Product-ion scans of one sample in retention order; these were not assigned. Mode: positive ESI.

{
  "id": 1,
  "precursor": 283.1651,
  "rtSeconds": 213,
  "mz": [107.0484, 107.0856, 108.0498, 132.0567, 133.0652, 147.0796, 153.0156, 177.1624, 185.9294, 189.1252, 193.0778, 196.1843, 237.1787, 243.0366, 253.0876, 263.0584, 265.1790, 281.1338],
  "h": [100, 6, 6, 7, 9, 12, 6, 8, 6, 24, 6, 6, 5, 6, 6, 8, 7, 8]
}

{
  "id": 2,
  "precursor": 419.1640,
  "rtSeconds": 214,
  "mz": [115.0531, 117.0689, 145.0640, 156.0565, 167.0685, 173.0578, 190.0613, 205.0846, 206.0869, 217.0849, 223.0933, 235.0963, 247.0946, 265.1062, 330.1086, 331.1135, 383.1451, 401.1597],
  "h": [20, 16, 41, 27, 33, 25, 33, 100, 15, 69, 14, 47, 17, 42, 25, 18, 44, 19]
}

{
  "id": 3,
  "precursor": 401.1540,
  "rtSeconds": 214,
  "mz": [156.0551, 167.0696, 168.0728, 195.0615, 205.0844, 207.0644, 217.0861, 219.0862, 245.1374, 247.0704, 247.0968, 319.0978, 331.1127, 349.2000, 357.1330, 371.1525, 383.1474, 401.1571],
  "h": [22, 48, 20, 35, 32, 21, 55, 18, 19, 36, 35, 19, 31, 23, 22, 26, 100, 41]
}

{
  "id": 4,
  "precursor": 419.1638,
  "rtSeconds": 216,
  "mz": [117.0696, 145.0637, 156.0582, 167.0691, 173.0576, 190.0663, 203.0676, 205.0855, 217.0844, 218.0892, 219.1044, 223.0977, 235.0959, 247.0957, 265.1041, 330.1097, 383.1484, 401.1562],
  "h": [25, 26, 22, 43, 33, 23, 20, 100, 74, 18, 21, 20, 47, 25, 41, 40, 38, 39]
}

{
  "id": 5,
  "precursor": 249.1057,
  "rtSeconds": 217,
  "mz": [129.0513, 142.1062, 177.0592, 177.0830, 187.1214, 192.0708, 203.1001, 209.1110, 212.1406, 219.0854, 227.0879, 227.1179, 233.0800, 233.1164, 235.1150, 241.1219, 247.1951, 249.1092],
  "h": [8, 8, 10, 9, 11, 8, 9, 9, 8, 8, 8, 10, 9, 8, 9, 10, 8, 100]
}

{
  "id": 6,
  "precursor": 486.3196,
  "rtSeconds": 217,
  "mz": [95.0487, 125.1003, 129.0885, 144.0395, 147.0968, 167.0771, 179.1420, 193.0668, 204.0759, 220.1255, 221.1325, 245.1426, 261.1065, 335.2234, 460.6512, 466.2365, 469.3083, 486.3233],
  "h": [8, 10, 14, 8, 8, 9, 9, 9, 8, 12, 9, 8, 10, 8, 8, 8, 12, 100]
}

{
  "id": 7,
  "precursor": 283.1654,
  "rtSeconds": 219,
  "mz": [103.0746, 107.0486, 108.0501, 121.0634, 133.0654, 135.1180, 147.0796, 163.1481, 166.0534, 167.1131, 183.1064, 189.1265, 190.1284, 191.1313, 215.2008, 251.0896, 261.1916, 283.1663],
  "h": [5, 100, 8, 6, 12, 7, 9, 5, 5, 5, 5, 20, 6, 8, 7, 5, 6, 14]
}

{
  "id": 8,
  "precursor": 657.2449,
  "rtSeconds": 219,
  "mz": [107.0486, 110.0646, 119.0859, 149.0578, 157.0652, 181.0486, 182.0539, 297.1447, 321.1521, 322.1543, 325.0934, 331.1144, 343.0998, 344.1076, 358.2133, 415.1375, 539.9169, 621.2277],
  "h": [12, 11, 9, 17, 15, 100, 33, 10, 9, 10, 9, 8, 20, 11, 10, 19, 8, 15]
}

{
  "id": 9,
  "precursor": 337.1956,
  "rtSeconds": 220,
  "mz": [109.0989, 117.0553, 135.0735, 172.0398, 192.0819, 203.7779, 209.1254, 219.0944, 223.1445, 241.0262, 251.0927, 257.0408, 285.1436, 294.0824, 319.1925, 325.1086, 335.1825, 337.1953],
  "h": [10, 11, 10, 10, 11, 9, 10, 10, 9, 9, 9, 9, 10, 10, 9, 10, 36, 100]
}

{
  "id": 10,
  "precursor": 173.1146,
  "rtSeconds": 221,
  "mz": [95.0855, 101.0616, 105.0320, 107.0850, 109.1004, 113.0594, 117.0680, 119.0854, 127.1094, 128.1125, 135.0793, 137.0962, 138.0968, 144.9884, 145.0243, 155.1064, 156.1109, 171.1001],
  "h": [15, 7, 4, 18, 27, 8, 4, 13, 8, 4, 10, 37, 7, 5, 5, 100, 12, 8]
}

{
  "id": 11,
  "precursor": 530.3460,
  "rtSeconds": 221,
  "mz": [103.0750, 106.0737, 147.1019, 155.1082, 199.1275, 217.0780, 219.0531, 262.1949, 317.1176, 321.1647, 345.0645, 428.0760, 489.3168, 490.3489, 497.3061, 513.3192, 514.3386, 530.3511],
  "h": [11, 8, 10, 8, 8, 15, 8, 7, 8, 9, 8, 8, 15, 8, 12, 14, 10, 100]
}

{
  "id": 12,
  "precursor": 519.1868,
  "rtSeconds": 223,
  "mz": [107.0849, 219.1120, 244.1352, 316.1519, 321.1880, 337.1043, 379.1537, 439.2855, 451.2874, 463.2772, 472.3062, 481.2783, 482.2997, 485.2493, 499.3105, 515.8141, 517.2721, 519.1931],
  "h": [5, 7, 5, 5, 6, 6, 5, 6, 6, 7, 6, 8, 8, 8, 8, 6, 8, 100]
}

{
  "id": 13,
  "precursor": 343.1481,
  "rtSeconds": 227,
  "mz": [105.0329, 107.0383, 135.0550, 153.0501, 163.0744, 164.0790, 183.1028, 193.1568, 209.1522, 211.1694, 227.1598, 267.1517, 275.1966, 290.1847, 291.1940, 293.2095, 311.1781, 311.2176],
  "h": [52, 6, 6, 6, 100, 17, 8, 6, 6, 10, 6, 7, 10, 9, 7, 22, 8, 20]
}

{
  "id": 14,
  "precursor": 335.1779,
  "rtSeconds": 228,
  "mz": [103.0568, 105.0333, 105.0687, 125.1003, 149.0564, 150.0606, 168.1453, 193.1027, 194.8916, 214.1114, 234.1345, 255.1032, 274.1823, 281.0794, 283.1480, 333.1695, 333.2071, 335.1809],
  "h": [5, 8, 9, 5, 22, 17, 5, 5, 5, 7, 6, 5, 5, 6, 6, 8, 7, 100]
}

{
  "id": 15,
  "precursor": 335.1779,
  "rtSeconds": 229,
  "mz": [97.0263, 102.0462, 106.0341, 143.1034, 149.0577, 150.0614, 193.0475, 205.1282, 207.1034, 232.0886, 249.0930, 264.1075, 293.1693, 305.1145, 317.2054, 333.1740, 333.1992, 335.1809],
  "h": [10, 10, 9, 8, 36, 32, 12, 14, 8, 9, 10, 9, 9, 11, 10, 15, 24, 100]
}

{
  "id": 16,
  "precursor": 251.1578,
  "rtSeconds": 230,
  "mz": [123.0077, 130.0697, 145.0626, 145.0962, 160.0773, 171.0607, 191.0253, 191.1379, 192.1095, 206.1546, 207.1340, 222.1359, 229.1238, 237.0732, 237.1192, 244.1320, 249.1459, 251.1603],
  "h": [4, 5, 5, 4, 4, 5, 4, 4, 4, 4, 4, 4, 4, 4, 4, 4, 19, 100]
}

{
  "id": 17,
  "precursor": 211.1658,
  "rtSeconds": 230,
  "mz": [95.0840, 97.0674, 99.0440, 105.0338, 106.0372, 107.0867, 109.0989, 123.0417, 123.0827, 133.1004, 135.1159, 141.0890, 149.0575, 153.0851, 153.1305, 175.1481, 177.0896, 193.1541],
  "h": [20, 12, 15, 100, 12, 21, 15, 25, 13, 27, 63, 13, 56, 14, 12, 28, 19, 13]
}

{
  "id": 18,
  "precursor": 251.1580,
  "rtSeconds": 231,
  "mz": [105.0707, 106.0369, 129.9790, 161.0270, 191.1434, 192.0846, 192.1673, 206.1260, 217.0363, 232.1310, 233.1506, 234.1530, 238.1182, 240.1258, 247.0857, 249.1087, 249.1431, 251.1604],
  "h": [7, 8, 6, 7, 6, 6, 7, 6, 6, 7, 13, 6, 6, 7, 6, 8, 19, 100]
}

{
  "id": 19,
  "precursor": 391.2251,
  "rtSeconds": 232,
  "mz": [111.0742, 125.0984, 127.0737, 139.0732, 157.0834, 175.0952, 213.1158, 217.1436, 218.1429, 231.1188, 232.1252, 262.1161, 291.1201, 355.2097, 373.2210, 374.2209, 389.1895, 389.2346],
  "h": [11, 11, 11, 12, 26, 24, 17, 19, 16, 28, 18, 26, 12, 26, 100, 25, 14, 12]
}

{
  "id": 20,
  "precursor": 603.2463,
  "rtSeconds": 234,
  "mz": [95.1049, 107.0856, 138.0871, 147.0440, 170.1000, 191.0796, 197.0792, 215.1396, 261.1098, 262.1147, 363.1461, 363.1746, 365.1345, 365.1861, 366.1375, 367.1340, 549.3168, 593.2452],
  "h": [4, 8, 4, 5, 4, 5, 4, 4, 21, 6, 6, 5, 100, 4, 35, 5, 4, 4]
}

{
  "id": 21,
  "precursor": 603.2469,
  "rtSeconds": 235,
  "mz": [115.0633, 129.0672, 133.0894, 134.1117, 188.0800, 194.0321, 222.1536, 235.1333, 241.1404, 259.0944, 261.1079, 263.0874, 365.1355, 366.1404, 367.1357, 387.1367, 441.2776, 457.2779],
  "h": [7, 11, 7, 9, 7, 8, 7, 8, 7, 9, 21, 11, 100, 25, 9, 11, 7, 8]
}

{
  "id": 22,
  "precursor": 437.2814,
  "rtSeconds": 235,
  "mz": [105.0707, 122.0797, 125.1003, 140.1388, 144.0324, 165.0966, 197.0150, 205.1225, 217.1974, 225.1089, 239.1523, 323.2150, 363.2105, 419.2330, 435.1872, 435.2357, 435.2686, 437.2846],
  "h": [4, 7, 5, 4, 5, 5, 5, 4, 4, 6, 5, 4, 5, 5, 6, 11, 24, 100]
}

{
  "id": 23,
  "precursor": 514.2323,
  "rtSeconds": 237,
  "mz": [99.0440, 111.0429, 127.0761, 148.0544, 149.0989, 155.0697, 217.1102, 219.0763, 281.1147, 323.1730, 365.1360, 391.1501, 435.1682, 461.2751, 497.2155, 498.2179, 499.2116, 514.2333],
  "h": [7, 10, 16, 11, 10, 10, 18, 28, 34, 16, 15, 11, 12, 8, 100, 30, 14, 18]
}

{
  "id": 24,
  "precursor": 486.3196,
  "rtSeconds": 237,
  "mz": [103.0739, 105.0382, 115.0549, 147.1012, 149.0576, 162.0631, 163.0774, 167.0721, 170.7957, 212.9552, 240.0797, 261.1100, 281.0827, 337.0935, 354.2118, 410.1201, 433.2708, 483.1863],
  "h": [100, 43, 70, 90, 63, 48, 42, 40, 40, 40, 42, 83, 45, 43, 48, 42, 58, 40]
}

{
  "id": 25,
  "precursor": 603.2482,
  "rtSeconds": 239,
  "mz": [105.0321, 126.0584, 141.0890, 147.0859, 233.1075, 261.1082, 262.1123, 265.0824, 274.1627, 289.1798, 363.9178, 365.1345, 366.1370, 367.1375, 387.1377, 444.1517, 483.2125, 491.3315],
  "h": [2, 2, 2, 3, 2, 13, 6, 2, 2, 3, 2, 100, 19, 5, 5, 2, 3, 3]
}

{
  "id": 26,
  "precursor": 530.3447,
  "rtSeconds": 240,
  "mz": [99.0460, 103.0742, 109.0989, 113.0167, 171.0974, 177.1095, 194.0681, 212.0827, 251.1728, 261.1060, 360.1537, 386.1188, 401.6645, 415.1691, 455.2905, 477.2728, 527.2418, 530.3497],
  "h": [7, 12, 13, 7, 7, 7, 7, 7, 7, 23, 7, 7, 9, 7, 7, 10, 8, 100]
}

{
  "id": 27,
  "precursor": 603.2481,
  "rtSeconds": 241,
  "mz": [104.1050, 120.0446, 133.0685, 137.0587, 159.1179, 165.0480, 195.1387, 197.1157, 261.1096, 262.1120, 281.1226, 286.1954, 365.1344, 366.1372, 367.1455, 385.9704, 406.1756, 433.2559],
  "h": [3, 3, 3, 3, 3, 3, 3, 4, 27, 7, 3, 3, 100, 18, 7, 3, 3, 3]
}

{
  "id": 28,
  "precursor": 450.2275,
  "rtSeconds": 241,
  "mz": [111.0442, 113.0597, 127.0744, 155.0696, 156.0716, 173.0801, 217.1058, 389.1801, 433.2063, 434.2102, 435.2088, 450.2327],
  "h": [4, 2, 2, 11, 1, 1, 2, 2, 100, 17, 4, 5]
}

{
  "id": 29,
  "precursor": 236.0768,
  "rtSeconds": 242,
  "mz": [100.9879, 105.0330, 117.0900, 119.0860, 120.9941, 123.0421, 133.0368, 141.0192, 145.0152, 155.0708, 163.0289, 163.0751, 177.0514, 177.0858, 181.0364, 205.0515, 219.1478, 236.0803],
  "h": [2, 25, 7, 1, 2, 2, 1, 1, 2, 2, 2, 100, 1, 2, 1, 1, 2, 48]
}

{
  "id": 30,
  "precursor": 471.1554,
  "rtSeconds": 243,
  "mz": [97.0596, 122.1032, 160.9918, 175.0203, 195.0944, 236.0796, 261.1093, 262.1132, 263.1199, 296.2618, 350.1855, 352.1398, 355.1121, 405.6832, 451.2358, 454.2690, 455.2271, 455.3162],
  "h": [20, 20, 20, 20, 20, 37, 100, 28, 20, 20, 19, 20, 20, 20, 25, 19, 19, 22]
}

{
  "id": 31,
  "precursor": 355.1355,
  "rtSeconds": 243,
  "mz": [118.0868, 145.0154, 155.0689, 159.0312, 163.0262, 166.9986, 181.0634, 211.0624, 214.0820, 229.0732, 236.0801, 237.0817, 238.0766, 273.0667, 274.0729, 275.0706, 291.0727, 355.1404],
  "h": [3, 3, 11, 4, 4, 5, 5, 3, 5, 5, 100, 9, 4, 10, 3, 4, 8, 13]
}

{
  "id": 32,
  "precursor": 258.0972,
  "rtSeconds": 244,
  "mz": [105.0330, 106.0358, 117.0906, 118.0941, 123.0449, 160.9894, 163.0750, 164.0783, 179.0001, 197.0109, 197.0827, 215.0223, 239.1280, 240.1309, 241.1346, 258.1007],
  "h": [35, 2, 17, 2, 1, 2, 100, 12, 3, 4, 4, 3, 68, 26, 2, 37]
}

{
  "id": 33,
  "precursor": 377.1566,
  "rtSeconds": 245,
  "mz": [109.1031, 125.0559, 133.0525, 147.0811, 149.0585, 161.9930, 173.0480, 192.1123, 197.0097, 215.0172, 258.1004, 285.0599, 295.0807, 301.0357, 301.1133, 333.0322, 343.2170, 375.1771],
  "h": [5, 7, 5, 5, 6, 5, 7, 6, 8, 11, 100, 5, 8, 5, 5, 6, 6, 7]
}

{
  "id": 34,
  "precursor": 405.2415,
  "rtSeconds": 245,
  "mz": [107.0857, 137.0587, 163.0757, 171.0983, 175.1281, 189.1113, 209.0750, 213.1077, 217.1422, 218.1498, 227.1272, 245.1369, 246.1503, 369.2245, 370.2268, 387.2342, 388.2390, 403.2085],
  "h": [11, 12, 16, 30, 12, 22, 11, 15, 67, 16, 32, 100, 13, 53, 25, 83, 18, 17]
}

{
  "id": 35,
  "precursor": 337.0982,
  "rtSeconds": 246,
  "mz": [91.0542, 109.1010, 115.0548, 115.0783, 139.0747, 153.0919, 163.0787, 173.0950, 187.0263, 223.1475, 239.1225, 253.1763, 267.0397, 319.1105, 319.1958, 335.1846, 335.2160, 337.1023],
  "h": [5, 5, 5, 5, 6, 5, 7, 5, 5, 5, 5, 5, 5, 6, 6, 11, 39, 100]
}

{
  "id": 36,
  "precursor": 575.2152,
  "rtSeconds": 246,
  "mz": [117.0703, 117.0918, 141.0937, 147.0449, 227.1629, 233.0679, 259.0935, 261.1088, 262.1122, 337.1046, 337.2065, 338.1063, 339.1113, 363.1709, 365.1339, 393.2538, 454.1543, 538.0060],
  "h": [5, 5, 6, 5, 6, 6, 8, 68, 7, 100, 11, 22, 7, 5, 19, 5, 5, 5]
}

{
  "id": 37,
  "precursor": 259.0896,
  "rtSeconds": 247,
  "mz": [103.0770, 105.0312, 106.0358, 111.1162, 113.0954, 117.0703, 123.1136, 148.1099, 157.1378, 164.0781, 167.1054, 171.1075, 183.1019, 199.0266, 225.0582, 230.1240, 257.2482, 259.0930],
  "h": [10, 14, 8, 8, 10, 8, 8, 9, 9, 16, 16, 9, 8, 9, 9, 10, 28, 100]
}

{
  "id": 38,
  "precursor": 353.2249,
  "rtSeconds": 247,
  "mz": [118.0921, 136.0480, 146.0725, 151.0716, 159.1153, 171.1049, 199.1135, 205.0656, 211.1370, 245.1333, 249.1464, 279.1592, 285.8827, 323.1006, 331.1479, 351.1761, 351.2111, 353.2293],
  "h": [6, 5, 5, 7, 5, 5, 5, 5, 5, 5, 5, 7, 5, 5, 6, 7, 21, 100]
}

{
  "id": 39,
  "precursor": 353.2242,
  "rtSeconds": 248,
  "mz": [99.0420, 119.0838, 122.0372, 136.0898, 171.1413, 179.1101, 181.1192, 195.1053, 230.8212, 231.0901, 254.0184, 257.1874, 260.1804, 291.1066, 318.1771, 335.2269, 351.2112, 353.2289],
  "h": [7, 7, 8, 10, 8, 8, 8, 10, 7, 10, 8, 7, 7, 8, 8, 8, 38, 100]
}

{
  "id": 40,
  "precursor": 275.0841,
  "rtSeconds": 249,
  "mz": [99.0459, 119.0881, 121.0575, 125.0959, 135.0481, 135.0796, 141.0819, 153.0723, 161.1305, 163.9770, 169.0385, 175.1465, 177.1624, 211.1499, 214.0969, 244.1196, 245.1271, 257.2500],
  "h": [45, 40, 35, 67, 47, 35, 35, 42, 38, 45, 42, 40, 38, 42, 48, 45, 37, 100]
}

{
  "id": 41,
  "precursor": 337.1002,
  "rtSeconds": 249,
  "mz": [105.0382, 105.0687, 123.1202, 131.0761, 137.0983, 150.0580, 155.0365, 155.1108, 160.9867, 184.1230, 197.1155, 210.9637, 217.0919, 226.1333, 292.1286, 334.1722, 335.1844, 337.1027],
  "h": [4, 5, 4, 4, 4, 4, 4, 5, 5, 5, 4, 4, 4, 4, 4, 5, 6, 100]
}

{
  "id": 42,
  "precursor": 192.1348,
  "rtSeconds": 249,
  "mz": [105.0320, 108.0155, 119.0492, 119.0873, 120.0489, 121.9670, 123.0298, 131.0033, 133.0616, 133.0983, 135.1161, 146.0629, 149.1401, 149.9643, 172.0946, 176.0976, 189.1121, 192.1377],
  "h": [5, 9, 47, 7, 5, 6, 6, 6, 7, 11, 24, 7, 7, 6, 9, 8, 7, 100]
}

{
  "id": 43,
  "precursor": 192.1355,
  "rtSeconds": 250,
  "mz": [91.0540, 93.0705, 96.9949, 100.0759, 100.9965, 105.0351, 119.0481, 120.0538, 133.1052, 135.1139, 160.0471, 161.1078, 164.0814, 166.0611, 170.9749, 175.0754, 176.0950, 192.1375],
  "h": [9, 3, 3, 7, 3, 3, 55, 7, 4, 5, 3, 4, 4, 3, 3, 3, 7, 100]
}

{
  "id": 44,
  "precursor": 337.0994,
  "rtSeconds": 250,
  "mz": [127.0760, 147.1172, 157.0830, 176.9825, 177.1254, 179.1394, 200.1417, 213.9049, 253.1731, 257.1906, 258.0969, 258.2311, 275.2632, 313.2950, 326.7165, 334.9140, 335.2227, 337.1035],
  "h": [5, 5, 4, 6, 5, 5, 5, 5, 5, 5, 6, 5, 5, 5, 5, 5, 19, 100]
}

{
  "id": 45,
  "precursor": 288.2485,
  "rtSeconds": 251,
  "mz": [95.0866, 97.0674, 105.0463, 105.0667, 113.0584, 133.0662, 136.1223, 149.1328, 167.0746, 167.1054, 169.1546, 222.2210, 224.2090, 234.2222, 252.1302, 252.2319, 253.2351, 270.2355],
  "h": [8, 10, 8, 14, 12, 8, 8, 8, 8, 8, 13, 25, 8, 17, 8, 100, 33, 13]
}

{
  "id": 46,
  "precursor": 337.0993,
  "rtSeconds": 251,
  "mz": [95.0856, 100.9106, 106.0430, 119.0859, 149.1304, 161.0649, 169.0902, 195.1137, 210.0954, 235.1273, 257.2512, 277.0572, 279.1559, 291.1949, 297.3131, 309.1702, 335.2183, 337.1035],
  "h": [4, 4, 4, 4, 4, 5, 4, 4, 4, 4, 4, 4, 4, 4, 4, 4, 15, 100]
}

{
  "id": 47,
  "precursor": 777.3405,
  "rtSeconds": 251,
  "mz": [119.0469, 129.0740, 141.0937, 147.0786, 147.1148, 249.1259, 286.1819, 295.1028, 307.1843, 365.9990, 417.1549, 465.0869, 537.3282, 569.8352, 598.3747, 690.9129, 712.2132, 777.3512],
  "h": [5, 6, 8, 8, 9, 6, 6, 7, 9, 6, 8, 6, 6, 6, 6, 6, 7, 100]
}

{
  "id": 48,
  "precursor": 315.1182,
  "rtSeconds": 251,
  "mz": [95.0507, 105.0328, 123.0805, 125.0988, 135.1036, 148.1874, 149.0594, 150.0616, 172.1342, 212.1328, 217.1564, 235.1608, 247.0951, 262.1049, 267.2541, 272.1615, 278.2598, 279.2323],
  "h": [6, 39, 7, 7, 6, 6, 100, 14, 7, 7, 6, 6, 6, 7, 6, 6, 6, 6]
}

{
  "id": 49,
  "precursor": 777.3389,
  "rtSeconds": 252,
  "mz": [135.0790, 157.0996, 162.1061, 167.0721, 175.0781, 193.1208, 201.1273, 273.1497, 369.1284, 442.4062, 476.0717, 479.2305, 540.5408, 562.5453, 575.9645, 587.0536, 622.7302, 660.3600],
  "h": [81, 77, 64, 70, 96, 83, 100, 83, 83, 68, 66, 85, 72, 66, 68, 70, 66, 89]
}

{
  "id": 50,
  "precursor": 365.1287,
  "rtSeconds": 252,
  "mz": [95.0875, 127.1097, 135.0759, 163.1126, 166.1046, 206.0947, 211.0902, 229.1269, 236.1069, 243.0985, 249.0774, 268.1162, 285.2728, 289.1764, 306.1852, 313.1648, 346.1751, 349.2279],
  "h": [89, 86, 86, 75, 79, 79, 82, 86, 89, 82, 100, 89, 82, 82, 89, 79, 82, 79]
}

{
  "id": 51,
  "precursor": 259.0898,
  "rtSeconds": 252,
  "mz": [105.0332, 111.0387, 117.0940, 131.1058, 133.0639, 140.0730, 141.1315, 148.0447, 151.0473, 166.0816, 169.0928, 181.0872, 187.1678, 223.1683, 227.1300, 238.1030, 257.2478, 259.0915],
  "h": [5, 5, 5, 6, 6, 5, 5, 6, 6, 5, 5, 6, 5, 5, 7, 5, 9, 100]
}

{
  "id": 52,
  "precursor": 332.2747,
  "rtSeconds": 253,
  "mz": [105.0321, 106.0358, 106.0779, 135.0805, 146.0725, 149.0595, 150.0651, 175.0702, 184.0880, 202.1239, 214.0882, 238.1030, 246.1929, 269.1459, 278.2446, 293.0809, 293.1047, 314.2711],
  "h": [27, 5, 4, 4, 4, 100, 13, 4, 4, 4, 4, 4, 4, 4, 4, 4, 4, 6]
}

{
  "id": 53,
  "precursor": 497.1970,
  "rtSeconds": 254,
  "mz": [125.0959, 127.0806, 151.0766, 181.1235, 183.0628, 219.1062, 259.0927, 260.0984, 261.1064, 262.1075, 352.1957, 390.1180, 426.2355, 443.2534, 461.3275, 476.1629, 495.2052, 497.1963],
  "h": [8, 7, 7, 6, 7, 8, 100, 17, 60, 11, 7, 7, 7, 8, 7, 7, 7, 22]
}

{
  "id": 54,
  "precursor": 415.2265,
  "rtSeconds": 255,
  "mz": [95.0836, 97.1033, 107.0826, 125.0581, 125.0981, 129.0609, 151.0399, 171.1005, 172.1033, 189.1128, 209.1254, 223.0703, 227.1261, 261.1064, 377.2714, 397.2276, 398.2156, 415.2313],
  "h": [5, 7, 6, 6, 5, 4, 4, 10, 6, 7, 4, 5, 20, 25, 4, 9, 6, 100]
}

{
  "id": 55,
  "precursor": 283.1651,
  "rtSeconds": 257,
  "mz": [107.0489, 108.0517, 121.0668, 133.0639, 135.1197, 147.0800, 149.1312, 153.1337, 173.0978, 175.1076, 189.1256, 190.1289, 247.2375, 252.1522, 258.0681, 263.0822, 265.1579, 283.1662],
  "h": [100, 11, 4, 7, 4, 6, 6, 3, 3, 5, 22, 6, 4, 3, 5, 4, 4, 19]
}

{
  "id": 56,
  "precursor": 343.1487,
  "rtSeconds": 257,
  "mz": [91.0560, 105.0327, 106.0360, 123.1224, 127.0782, 134.9926, 163.0755, 164.0780, 165.0914, 167.1050, 189.0874, 222.0647, 239.1839, 265.1779, 267.1584, 288.1629, 295.0923, 307.1972],
  "h": [5, 46, 5, 7, 5, 6, 100, 13, 5, 5, 6, 5, 6, 7, 9, 5, 5, 8]
}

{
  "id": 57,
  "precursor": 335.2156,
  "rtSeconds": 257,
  "mz": [96.9949, 106.0348, 109.1009, 149.0584, 150.0645, 151.1131, 159.0802, 162.0731, 163.1531, 173.1315, 195.1747, 239.1347, 260.1130, 261.2236, 275.1674, 277.0968, 333.2052, 335.2188],
  "h": [18, 18, 20, 100, 35, 22, 20, 20, 21, 18, 18, 20, 19, 32, 18, 21, 36, 57]
}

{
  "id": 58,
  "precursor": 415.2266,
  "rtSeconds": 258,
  "mz": [85.0680, 97.1007, 125.0953, 171.1008, 189.1122, 190.1104, 191.1077, 221.1040, 227.1275, 228.1267, 236.0763, 245.1408, 261.1046, 363.2553, 379.2553, 395.2512, 397.2218, 415.2316],
  "h": [2, 4, 6, 20, 20, 2, 3, 3, 29, 5, 2, 3, 5, 2, 3, 3, 7, 100]
}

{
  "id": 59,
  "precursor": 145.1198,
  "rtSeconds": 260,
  "mz": [97.0654, 99.0815, 103.0366, 103.0753, 104.0076, 104.0796, 107.0856, 109.0980, 110.1041, 110.9737, 115.0764, 116.0785, 117.0905, 119.0890, 123.0760, 125.0958, 127.0535, 145.1224],
  "h": [7, 6, 6, 41, 7, 6, 6, 10, 7, 5, 6, 6, 39, 6, 7, 6, 7, 100]
}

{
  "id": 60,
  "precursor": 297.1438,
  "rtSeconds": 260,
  "mz": [105.0677, 107.0484, 108.0505, 111.0407, 113.0948, 133.0654, 134.0690, 139.1098, 159.0827, 163.0741, 248.9925, 257.2451, 258.2482, 278.1904, 278.2176, 281.1591, 295.1502, 297.1394],
  "h": [4, 100, 14, 3, 6, 8, 3, 5, 3, 3, 4, 10, 5, 3, 5, 4, 4, 4]
}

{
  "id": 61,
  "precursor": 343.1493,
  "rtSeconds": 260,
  "mz": [105.0330, 147.1171, 153.0886, 161.0900, 163.0746, 164.0793, 191.1054, 193.1207, 201.1300, 211.1309, 265.1812, 267.1595, 271.2110, 291.1995, 291.7174, 293.2076, 307.1898, 341.2070],
  "h": [41, 5, 8, 5, 100, 8, 5, 12, 5, 6, 5, 8, 5, 6, 5, 8, 6, 6]
}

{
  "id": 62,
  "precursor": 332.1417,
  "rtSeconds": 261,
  "mz": [105.0328, 106.0384, 148.8318, 149.0590, 150.0618, 151.0655, 189.0839, 193.1275, 211.1340, 212.1300, 221.1590, 224.1285, 291.1152, 293.2086, 294.2109, 295.2178, 312.2196, 314.2728],
  "h": [24, 9, 5, 100, 19, 7, 7, 6, 6, 6, 5, 5, 5, 5, 7, 7, 8, 6]
}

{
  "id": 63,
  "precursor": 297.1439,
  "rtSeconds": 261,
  "mz": [105.0366, 107.0483, 108.0515, 111.0785, 116.0636, 133.0645, 134.0707, 145.1009, 153.0894, 155.1060, 209.1177, 239.2368, 257.0655, 257.2469, 258.2498, 261.1966, 277.2193, 295.1882],
  "h": [3, 100, 14, 4, 4, 18, 3, 3, 4, 4, 6, 3, 5, 14, 5, 4, 4, 4]
}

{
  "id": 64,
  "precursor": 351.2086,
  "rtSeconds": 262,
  "mz": [139.1145, 146.0677, 151.0971, 165.0914, 177.1306, 178.1349, 183.1034, 185.1171, 195.1331, 221.1177, 239.1071, 263.1270, 278.2398, 297.1931, 324.0697, 332.2414, 349.1945, 351.2129],
  "h": [7, 8, 8, 7, 7, 7, 8, 8, 8, 7, 7, 7, 7, 8, 7, 8, 17, 100]
}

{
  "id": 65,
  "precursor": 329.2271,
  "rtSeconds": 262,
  "mz": [105.0331, 107.0835, 139.1111, 149.0591, 155.1067, 157.1225, 158.1274, 177.1254, 257.1853, 265.2224, 275.2015, 277.2156, 285.2800, 293.2108, 294.2113, 297.1691, 311.2204, 314.2035],
  "h": [28, 12, 15, 100, 39, 28, 11, 23, 11, 15, 17, 16, 12, 58, 15, 11, 17, 10]
}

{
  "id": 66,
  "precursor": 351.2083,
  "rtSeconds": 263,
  "mz": [107.0733, 136.1177, 141.0906, 141.1173, 151.0971, 165.0659, 201.0399, 204.0902, 217.1095, 247.0764, 266.1308, 278.2134, 319.1531, 322.0437, 333.2140, 335.1506, 349.1979, 351.2132],
  "h": [8, 7, 7, 7, 9, 7, 7, 8, 7, 7, 7, 7, 7, 7, 7, 7, 53, 100]
}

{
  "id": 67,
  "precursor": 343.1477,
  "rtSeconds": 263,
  "mz": [105.0328, 106.0338, 115.0527, 155.0687, 155.1045, 162.1213, 163.0745, 164.0786, 167.1073, 211.1357, 215.1804, 217.0715, 219.1061, 233.1177, 278.0807, 283.1898, 287.1610, 293.2079],
  "h": [43, 7, 5, 5, 5, 5, 100, 20, 7, 9, 6, 9, 5, 7, 6, 9, 5, 7]
}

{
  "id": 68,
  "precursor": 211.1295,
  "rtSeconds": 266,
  "mz": [95.0483, 105.0335, 105.0694, 111.0433, 121.0641, 121.1029, 147.1161, 149.0589, 151.1113, 153.0887, 155.0379, 160.9892, 179.0791, 180.0829, 193.1222, 202.1038, 209.1185, 211.1319],
  "h": [11, 53, 11, 50, 11, 12, 11, 72, 12, 11, 10, 11, 14, 10, 18, 12, 11, 100]
}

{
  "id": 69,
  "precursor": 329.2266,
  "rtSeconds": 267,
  "mz": [105.0342, 120.0904, 141.0937, 149.0596, 153.0895, 153.1281, 169.1084, 193.1221, 235.1670, 249.1779, 260.0939, 275.1929, 280.1335, 283.0660, 285.2008, 293.2075, 294.2213, 295.1836],
  "h": [27, 9, 9, 100, 14, 19, 11, 9, 9, 9, 10, 10, 9, 10, 10, 25, 10, 16]
}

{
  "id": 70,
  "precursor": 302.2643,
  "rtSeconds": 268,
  "mz": [109.1031, 123.0806, 163.0797, 177.1202, 200.1962, 213.0568, 236.2357, 237.2375, 246.2241, 248.2374, 249.2171, 252.1998, 264.2301, 266.2475, 267.2500, 284.2571, 285.2728, 302.2663],
  "h": [2, 2, 2, 2, 4, 2, 24, 5, 3, 4, 4, 3, 3, 100, 27, 11, 5, 4]
}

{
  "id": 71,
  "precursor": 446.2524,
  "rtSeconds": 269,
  "mz": [145.0672, 147.0454, 189.0921, 233.1181, 234.1207, 235.1022, 242.1497, 245.1378, 253.1374, 259.1530, 261.1071, 321.1719, 322.1725, 411.2421, 425.2491, 427.2256, 429.2440, 430.2449],
  "h": [29, 30, 18, 24, 16, 12, 12, 23, 13, 25, 11, 100, 26, 15, 11, 11, 29, 10]
}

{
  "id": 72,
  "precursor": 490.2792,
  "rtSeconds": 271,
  "mz": [107.0486, 145.0668, 147.0466, 148.0501, 189.0926, 191.0753, 227.1265, 235.1003, 245.1349, 277.1464, 365.1977, 366.1994, 367.2015, 455.2924, 469.2425, 470.2421, 473.2560, 490.2844],
  "h": [7, 17, 36, 9, 9, 22, 16, 10, 14, 9, 100, 17, 8, 7, 17, 7, 7, 11]
}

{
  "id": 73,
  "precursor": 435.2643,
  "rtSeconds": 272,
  "mz": [91.0523, 125.0158, 149.0995, 170.0040, 215.1221, 227.1229, 245.1344, 246.1709, 320.0808, 335.2161, 370.2178, 379.2117, 399.2317, 400.3785, 418.2932, 432.6914, 433.2085, 435.2706],
  "h": [8, 7, 9, 7, 7, 12, 9, 7, 8, 7, 7, 7, 10, 7, 8, 8, 10, 100]
}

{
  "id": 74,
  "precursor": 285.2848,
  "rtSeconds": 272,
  "mz": [107.0877, 111.1162, 143.0653, 148.9920, 152.0482, 163.1126, 195.1748, 199.0771, 217.1564, 223.2069, 229.2141, 240.2320, 241.2326, 266.1826, 267.1214, 269.1360, 283.1547, 285.2879],
  "h": [4, 4, 9, 4, 5, 5, 4, 5, 4, 4, 9, 45, 8, 5, 5, 6, 4, 100]
}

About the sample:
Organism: Homo sapiens
Acquired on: maXis
Sample: material: skin swab
Study: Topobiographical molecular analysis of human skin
